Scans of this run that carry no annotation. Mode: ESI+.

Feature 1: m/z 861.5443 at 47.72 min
strong (>30%): 601.717 844.024 575.759
medium (5-30%): 749.872 676.947 579.326 497.461 801.882 843.344 600.778 576.748 619.727 826.098 519.549 499.376 581.588 803.919 844.944 599.663 603.689 831.838 479.314

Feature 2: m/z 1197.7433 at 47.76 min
strong (>30%): 833.111 648.804 1179.652 1168.146 1057.140 1154.306 260.081 885.048 599.470 1162.581 1180.715 1178.595 724.737 309.678 1085.967 750.547 840.296 1052.490 622.273 868.893 956.161 1054.327

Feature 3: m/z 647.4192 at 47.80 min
strong (>30%): 591.359 647.421 535.296
medium (5-30%): 479.234

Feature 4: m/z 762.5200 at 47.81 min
strong (>30%): 184.073
medium (5-30%): 155.010 185.076 211.036 186.077 98.984
weak (<5%): 95.085 121.101 107.085 93.070 762.514 109.101

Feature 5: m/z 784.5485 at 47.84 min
strong (>30%): 599.739 643.774
medium (5-30%): 766.834 184.195 575.687 726.736 519.583
weak (<5%): 765.810 547.695 479.664 208.080 685.724 724.859 672.769 686.737 725.740 697.815

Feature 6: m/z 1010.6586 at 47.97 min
strong (>30%): 993.019
medium (5-30%): 506.758 898.025 869.609 848.883 899.000 924.195 830.840 668.823 878.965 620.704 785.972 974.704 978.952 524.712 488.768 810.831 752.960 992.089 994.086 778.942 856.983

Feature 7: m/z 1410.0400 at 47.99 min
strong (>30%): 705.729 704.761
medium (5-30%): 706.712 719.747 718.758 888.885 887.794
weak (<5%): 1350.267 720.817

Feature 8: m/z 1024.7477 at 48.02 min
strong (>30%): 283.263 227.200
medium (5-30%): 255.231

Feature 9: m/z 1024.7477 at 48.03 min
strong (>30%): 255.323 1008.092
medium (5-30%): 1007.131 415.500 309.370 543.588 538.771 587.674 487.500 531.585 725.737 271.294 825.855
weak (<5%): 782.033 481.559 520.789 631.683 569.597 769.830 912.155

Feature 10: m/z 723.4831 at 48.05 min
strong (>30%): 184.073 540.473
medium (5-30%): 309.277 185.077 664.463 450.291 146.981 647.429 521.441 124.111 476.308 106.917
weak (<5%): 503.962 165.959 348.839 196.188 123.117 144.178 602.513 610.820 425.925

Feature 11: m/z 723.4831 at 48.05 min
strong (>30%): 664.660 705.741 704.863 184.168
medium (5-30%): 706.719 390.391 665.467 609.788 666.619 309.376 659.922 667.578 333.345 482.382 663.793 660.740 476.521 185.128 647.650 540.587
weak (<5%): 687.813 596.658

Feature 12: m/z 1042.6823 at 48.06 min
strong (>30%): 556.747 880.875
medium (5-30%): 718.834 538.711 951.774 1025.050
weak (<5%): 718.201

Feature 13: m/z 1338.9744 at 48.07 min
strong (>30%): 1280.229 1009.998 1320.453 913.044 635.846 842.808 1214.491 704.762 454.088 1321.209 1226.966 1111.829
medium (5-30%): 378.413 705.867 941.142 1251.387 347.270 726.921 549.357 1137.815 570.909 321.390

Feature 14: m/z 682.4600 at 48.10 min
strong (>30%): 664.848 619.751 665.706 525.806
medium (5-30%): 637.123 626.714 300.221 497.728 469.543 508.933 559.660 663.873 647.947 595.709 579.817 674.734 624.800 618.778 555.620 639.635 592.982 400.383

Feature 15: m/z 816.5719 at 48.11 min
strong (>30%): 798.894 631.819 782.903
medium (5-30%): 780.913 799.978 184.215 734.678 675.728 704.792 782.296 756.875 185.072 627.589 674.538
weak (<5%): 639.766 718.956 643.706 584.679 475.557 771.424 449.530 729.985

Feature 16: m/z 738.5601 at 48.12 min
strong (>30%): 184.123
medium (5-30%): 720.695 475.452 476.468
weak (<5%): 597.736

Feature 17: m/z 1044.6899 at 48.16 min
strong (>30%): 558.719 557.722 883.004 556.699
medium (5-30%): 720.714 881.125 1026.974 881.967 538.822 540.810 719.839 539.781 954.001 718.800
weak (<5%): 952.967 1028.469 559.526 1010.309

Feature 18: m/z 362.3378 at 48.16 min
strong (>30%): 362.339
weak (<5%): 109.101 199.952 145.192 255.189 125.015 283.938 204.984 334.945 203.064

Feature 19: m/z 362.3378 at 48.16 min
strong (>30%): 306.368 208.206 240.750 353.044 305.182 354.050 95.111 310.316 307.274 239.122
medium (5-30%): 125.127 317.351 136.098 249.279 307.887 134.023 160.155 166.156

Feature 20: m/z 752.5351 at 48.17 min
strong (>30%): 184.182 665.627 734.791
medium (5-30%): 363.443 611.875 692.761 647.765 693.747
weak (<5%): 735.854 572.848 733.832 694.807 676.838

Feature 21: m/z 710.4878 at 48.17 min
strong (>30%): 647.421 591.359 535.296 497.244
medium (5-30%): 553.307 479.234 495.264 439.202 609.369
weak (<5%): 441.181

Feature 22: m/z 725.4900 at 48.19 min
strong (>30%): 364.442 665.742 707.859 706.822 666.705
medium (5-30%): 584.930 583.907 669.782 665.108 184.194 648.764 541.643 611.743 708.785 612.971
weak (<5%): 461.763 667.792 610.699 651.759 589.856 680.306 647.873

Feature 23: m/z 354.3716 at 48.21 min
strong (>30%): 103.093 175.143 337.364
weak (<5%): 267.329 327.282 125.115

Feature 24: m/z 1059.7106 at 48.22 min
strong (>30%): 704.976 839.069 855.486 689.847 763.699 940.995 1042.043 764.811 603.160 1020.951 1051.137 726.686 946.127 821.912 1001.998 498.383 297.239 457.487 912.797 310.737 690.576 1025.090

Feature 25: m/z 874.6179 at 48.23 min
strong (>30%): 689.942 210.220
medium (5-30%): 856.960 210.852 840.918 763.022 690.731 761.889 817.062 829.875 855.982 843.112
weak (<5%): 701.994 857.955 814.943 315.327 679.810 774.159 791.915 783.656 759.218

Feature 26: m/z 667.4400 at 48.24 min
strong (>30%): 146.981 649.427 593.365 537.303
medium (5-30%): 521.456 499.251 555.314 543.438 536.302 498.247 592.361 481.242 611.372 283.261 535.464 95.086 149.059 207.140 311.291 607.528 255.231
weak (<5%): 480.239

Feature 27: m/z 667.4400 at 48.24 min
strong (>30%): 649.667 611.586
medium (5-30%): 543.635 593.557 610.749 648.995 650.418

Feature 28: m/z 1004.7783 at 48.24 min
strong (>30%): 264.268
medium (5-30%): 140.143 252.267 282.279 309.275 219.925 495.877 982.855 587.051 383.854 414.904 260.771 292.915 421.705 562.413 351.282 280.289 572.216 97.121 99.089 222.064

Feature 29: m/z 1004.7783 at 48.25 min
strong (>30%): 518.665 892.916 264.326 842.905 865.152 865.981 891.970
medium (5-30%): 987.100 680.586 647.624 861.062 502.742 970.055 501.294 780.871 960.662 973.024 986.265 859.256 681.649 753.901 372.263

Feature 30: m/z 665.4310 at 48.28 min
strong (>30%): 647.624 609.527
medium (5-30%): 591.555 648.348

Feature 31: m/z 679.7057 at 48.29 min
strong (>30%): 184.073 185.077
medium (5-30%): 186.077 341.360 340.357 523.470

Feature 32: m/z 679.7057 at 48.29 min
strong (>30%): 523.692 184.195 342.173 185.176
medium (5-30%): 662.752 632.686 186.216 663.699 624.741 622.707 524.497
weak (<5%): 620.857 606.363 645.996 617.794 569.705 635.957 565.848 604.870

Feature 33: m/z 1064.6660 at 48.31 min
strong (>30%): 902.881 903.852

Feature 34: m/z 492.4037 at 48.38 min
strong (>30%): 447.484
medium (5-30%): 474.694 473.694

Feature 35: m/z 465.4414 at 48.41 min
strong (>30%): 409.491
medium (5-30%): 123.162 140.180 99.108 138.095
weak (<5%): 137.124 395.421 139.132

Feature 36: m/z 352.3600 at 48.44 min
strong (>30%): 335.391 85.121 123.152 99.044 223.101
medium (5-30%): 142.144 141.176 155.116 165.108

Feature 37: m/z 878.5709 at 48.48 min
strong (>30%): 860.951 798.439
medium (5-30%): 861.778 815.154 679.666 818.912 774.878 309.756 816.029 766.178 833.889 846.894 860.088 458.508 625.789 601.797 605.853 842.922 494.966 614.809 477.704 803.053

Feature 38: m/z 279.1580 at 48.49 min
strong (>30%): 205.043
medium (5-30%): 149.046 205.783
weak (<5%): 261.298

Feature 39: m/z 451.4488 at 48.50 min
strong (>30%): 151.142 193.238 123.157 109.114 165.199 434.528
medium (5-30%): 137.168 395.394 129.130 405.490 207.160 153.172 409.480 407.659 289.326 233.204 221.160 177.227

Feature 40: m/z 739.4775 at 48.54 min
strong (>30%): 722.760 599.750 184.118 721.764 680.693 681.640
medium (5-30%): 185.139 723.612 679.853 608.844 475.548 695.728 682.708 683.665 665.833 684.705 500.538 528.744 318.371 390.434 598.632 601.762

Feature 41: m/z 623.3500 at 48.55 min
strong (>30%): 511.223 455.161
medium (5-30%): 567.281 399.098

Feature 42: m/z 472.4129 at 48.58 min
strong (>30%): 202.242 193.131 215.197 340.392 189.197 216.227 436.664 408.658 203.221 409.450 413.664
medium (5-30%): 443.663 159.069 184.213 411.786 442.892 389.733 359.653

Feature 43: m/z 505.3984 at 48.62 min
strong (>30%): 487.594
medium (5-30%): 449.412 473.716 459.503 469.679 431.652
weak (<5%): 486.573 497.148

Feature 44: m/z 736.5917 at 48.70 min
strong (>30%): 255.312 227.257
medium (5-30%): 255.962 227.922 551.721
weak (<5%): 595.715 719.817

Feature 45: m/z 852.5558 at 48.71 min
strong (>30%): 834.888 184.144 794.827 741.030 583.813 835.968 793.722 792.926 765.695
medium (5-30%): 820.979 775.898 833.798 667.864 713.762 476.573 586.615 818.847 739.902 737.911 601.941 647.719 722.677

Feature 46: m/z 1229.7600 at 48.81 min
strong (>30%): 1117.268 973.797 704.869 1118.364 1194.558 1100.232 435.211 1155.313 1168.441 1140.330 710.430 1031.181
medium (5-30%): 1132.283 602.458 343.365 888.646 1213.276 894.799 674.892 987.801 864.122 811.417

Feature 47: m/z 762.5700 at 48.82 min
strong (>30%): 184.073
medium (5-30%): 185.076 577.508 186.077
weak (<5%): 95.086

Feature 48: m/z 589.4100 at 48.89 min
strong (>30%): 533.497
medium (5-30%): 571.725
weak (<5%): 544.605 570.753

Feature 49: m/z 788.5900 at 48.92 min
strong (>30%): 603.722
medium (5-30%): 602.747 184.146 601.746 730.853 770.799

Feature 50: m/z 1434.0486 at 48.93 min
strong (>30%): 704.764 730.808
medium (5-30%): 744.789 718.793 730.139 913.889 1375.371 887.824
weak (<5%): 705.628

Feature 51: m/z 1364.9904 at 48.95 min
strong (>30%): 744.979 1253.430 1347.391 947.007 1187.909 704.531 1318.057 1333.536 999.984 1243.438 780.714 1056.907 979.162 321.339
medium (5-30%): 1218.239 1326.592 901.136 1301.074 1210.256 1110.074 1037.472 1163.644

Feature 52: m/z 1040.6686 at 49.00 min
strong (>30%): 1022.963
medium (5-30%): 536.693 554.811 860.861 878.699
weak (<5%): 518.747 1024.106

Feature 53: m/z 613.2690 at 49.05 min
strong (>30%): 596.325 239.275
medium (5-30%): 340.119 594.875
weak (<5%): 557.498

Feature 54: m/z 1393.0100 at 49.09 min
strong (>30%): 887.862 689.867 704.689
medium (5-30%): 1376.606 1334.546 718.775 828.746 1354.498
weak (<5%): 688.798 1280.478 789.941 1374.300 1254.138 888.940 1311.462 1228.052 672.122

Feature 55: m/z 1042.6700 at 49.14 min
strong (>30%): 1024.976
medium (5-30%): 951.941 537.785 538.775 555.771 904.048 880.938 821.684
weak (<5%): 536.828 556.812 861.936

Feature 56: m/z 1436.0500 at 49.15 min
strong (>30%): 731.782 705.777 704.766 730.780
medium (5-30%): 732.761 706.774 745.807 718.765 719.798 744.833 914.919 1376.404 888.891
weak (<5%): 1377.441 887.866 720.828

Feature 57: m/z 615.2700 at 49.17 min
strong (>30%): 598.468
medium (5-30%): 597.756 596.713 342.318 340.340 341.297 502.682 516.274
weak (<5%): 539.874 559.556 579.913

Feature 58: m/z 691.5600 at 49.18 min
strong (>30%): 184.164 185.171
medium (5-30%): 673.816 186.125 672.840

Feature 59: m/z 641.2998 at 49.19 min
strong (>30%): 585.406 529.342
medium (5-30%): 484.234 100.112 540.291 529.223 542.380 507.248 585.304 483.228 157.876 189.206 329.153 486.292 187.208
weak (<5%): 106.878 608.870 525.877 213.749

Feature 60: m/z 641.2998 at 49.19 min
strong (>30%): 585.626 596.626 623.757
medium (5-30%): 622.852 542.653 541.628 529.561 584.669 595.684 538.662
weak (<5%): 598.014 583.673 524.798 539.646

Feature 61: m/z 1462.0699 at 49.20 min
strong (>30%): 731.752 730.789
medium (5-30%): 732.740 745.786 744.782 914.867 1402.449
weak (<5%): 913.923 746.848

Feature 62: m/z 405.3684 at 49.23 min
strong (>30%): 348.429 167.153 349.403 205.134 177.179 123.152 388.455 109.150 139.134
medium (5-30%): 237.188 370.312 140.039 276.186 295.338 275.245 154.194 189.165

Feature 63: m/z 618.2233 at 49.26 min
strong (>30%): 599.768 600.725
medium (5-30%): 561.802 506.694 562.709 559.859 601.644 583.884 560.719 581.761 308.234 557.788 573.702 501.773 487.558 582.859 555.699 529.700 558.820 586.883 385.779 544.877

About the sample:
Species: Homo sapiens
Acquired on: LTQ Orbitrap Velos
Study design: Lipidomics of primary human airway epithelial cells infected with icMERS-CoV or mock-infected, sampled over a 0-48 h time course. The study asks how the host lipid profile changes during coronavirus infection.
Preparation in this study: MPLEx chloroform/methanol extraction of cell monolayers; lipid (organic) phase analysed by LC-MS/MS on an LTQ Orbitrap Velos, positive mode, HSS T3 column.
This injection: time: 0 h; treatment: mock infection; material: primary human airway epithelial cells; method: lipidomics LC-MS/MS positive mode, HSS T3 column, LTQ Orbitrap Velos
Study: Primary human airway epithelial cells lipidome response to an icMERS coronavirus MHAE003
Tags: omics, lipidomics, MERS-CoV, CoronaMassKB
